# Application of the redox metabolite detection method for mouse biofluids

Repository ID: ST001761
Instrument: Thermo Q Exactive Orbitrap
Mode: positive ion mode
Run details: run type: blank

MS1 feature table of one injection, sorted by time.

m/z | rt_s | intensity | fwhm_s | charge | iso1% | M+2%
465.274 | 453 | 3.5e4 | 11 | - | - | -
417.040 | 454 | 6.5e4 | 187 | - | - | -
465.426 | 454 | 6.0e4 | 111 | - | - | -
538.476 | 454 | 5.2e4 | 140 | - | - | -
203.129 | 454 | 3.4e4 | 15 | - | - | -
305.303 | 456 | 4.4e4 | 56 | - | - | -
185.153 | 456 | 4.2e4 | 18 | - | - | -
230.175 | 456 | 4.2e4 | 12 | - | - | -
461.411 | 457 | 4.0e4 | 48 | - | - | -
603.466 | 457 | 3.3e4 | 11 | - | - | -
104.074 | 459 | 7.1e4 | 29 | - | - | -
130.123 | 459 | 6.7e4 | 249 | - | - | -
178.107 | 459 | 6.2e4 | 104 | - | - | -
290.034 | 459 | 5.3e4 | 78 | - | - | -
556.441 | 459 | 4.2e4 | 45 | - | - | -
193.122 | 459 | 4.0e4 | 21 | - | - | -
358.200 | 459 | 3.7e4 | 12 | - | - | -
126.128 | 459 | 3.7e4 | 12 | - | - | -
306.300 | 459 | 3.7e4 | 14 | - | - | -
265.192 | 460 | 5.3e4 | 144 | - | - | -
137.107 | 460 | 4.7e4 | 9 | - | - | -
174.992 | 460 | 4.6e4 | 8 | - | - | -
284.206 | 460 | 4.3e4 | 15 | - | - | -
364.136 | 460 | 3.7e4 | 20 | - | - | -
207.124 | 460 | 3.4e4 | 21 | - | - | -
158.190 | 460 | 3.2e4 | 14 | - | - | -
246.133 | 462 | 6.1e4 | 92 | - | - | -
685.202 | 462 | 5.0e4 | 71 | - | - | -
488.300 | 462 | 4.0e4 | 11 | - | - | -
276.144 | 462 | 3.9e4 | 51 | - | - | -
275.091 | 463 | 6.1e4 | 69 | - | - | -
120.065 | 463 | 4.5e4 | 18 | - | - | -
452.394 | 463 | 3.9e4 | 8 | - | - | -
656.581 | 463 | 3.6e4 | 6 | - | - | -
168.123 | 465 | 5.1e4 | 78 | - | - | -
132.102 | 465 | 4.3e4 | 42 | - | - | -
214.180 | 465 | 3.8e4 | 23 | - | - | -
147.022 | 465 | 3.8e4 | 17 | - | - | -
405.299 | 466 | 5.2e4 | 20 | - | - | -
111.117 | 466 | 5.0e4 | 11 | - | - | -
252.025 | 466 | 4.7e4 | 32 | - | - | -
145.170 | 466 | 4.2e4 | 45 | - | - | -
456.155 | 466 | 4.2e4 | 9 | - | - | -
334.338 | 466 | 3.7e4 | 17 | - | - | -
258.156 | 468 | 5.9e4 | 65 | - | - | -
275.258 | 468 | 4.1e4 | 38 | - | - | -
550.708 | 469 | 5.6e4 | 15 | - | - | -
181.122 | 469 | 4.5e4 | 15 | - | - | -
87.063 | 471 | 5.7e4 | 60 | - | - | -
463.147 | 471 | 5.3e4 | 188 | - | - | -
166.086 | 471 | 5.2e4 | 17 | - | - | -
305.268 | 471 | 5.2e4 | 119 | - | - | -
200.201 | 471 | 5.1e4 | 23 | - | - | -
225.196 | 471 | 5.0e4 | 33 | - | - | -
355.116 | 471 | 4.2e4 | 96 | - | - | -
378.357 | 471 | 3.9e4 | 24 | - | - | -
359.110 | 471 | 3.3e4 | 24 | - | - | -
128.118 | 472 | 6.4e4 | 215 | - | - | -
139.098 | 472 | 6.3e4 | 105 | - | - | -
126.066 | 472 | 5.6e4 | 157 | - | - | -
168.138 | 472 | 4.7e4 | 149 | - | - | -
271.143 | 472 | 4.6e4 | 39 | - | - | -
184.144 | 472 | 4.2e4 | 11 | - | - | -
292.035 | 472 | 4.1e4 | 44 | - | - | -
362.211 | 472 | 4.0e4 | 11 | - | - | -
124.039 | 472 | 3.9e4 | 39 | - | - | -
252.216 | 472 | 3.8e4 | 8 | - | - | -
112.076 | 472 | 3.5e4 | 14 | - | - | -
291.068 | 474 | 7.2e4 | 77 | - | - | -
174.992 | 474 | 4.6e4 | 139 | - | - | -
503.123 | 474 | 4.4e4 | 9 | - | - | -
141.091 | 474 | 4.4e4 | 32 | - | - | -
252.159 | 474 | 3.3e4 | 12 | - | - | -
243.134 | 477 | 4.0e4 | 32 | - | - | -
89.071 | 477 | 3.9e4 | 9 | - | - | -
126.091 | 477 | 3.8e4 | 11 | - | - | -
256.263 | 478 | 6.9e4 | 65 | - | - | -
340.123 | 478 | 6.7e4 | 122 | - | - | -
346.310 | 478 | 6.2e4 | 215 | - | - | -
614.483 | 478 | 5.8e4 | 193 | - | - | -
308.279 | 478 | 5.7e4 | 180 | - | - | -
289.176 | 478 | 5.5e4 | 54 | - | - | -
289.273 | 478 | 5.4e4 | 112 | - | - | -
400.254 | 478 | 5.4e4 | 89 | - | - | -
752.513 | 478 | 4.7e4 | 29 | - | - | -
130.098 | 478 | 4.5e4 | 12 | - | - | -
206.067 | 478 | 4.4e4 | 93 | - | - | -
312.362 | 478 | 4.3e4 | 18 | - | - | -
129.066 | 478 | 4.1e4 | 12 | - | - | -
337.144 | 478 | 4.1e4 | 86 | - | - | -
190.050 | 478 | 3.8e4 | 8 | - | - | -
227.200 | 478 | 3.5e4 | 11 | - | - | -
212.060 | 480 | 5.6e4 | 44 | - | - | -
211.169 | 480 | 5.3e4 | 378 | - | - | -
98.071 | 480 | 5.3e4 | 30 | - | - | -
85.076 | 480 | 5.2e4 | 108 | - | - | -
212.118 | 480 | 5.0e4 | 17 | - | - | -
212.070 | 480 | 4.5e4 | 9 | - | - | -
322.258 | 480 | 4.4e4 | 23 | - | - | -
381.104 | 480 | 4.4e4 | 21 | - | - | -
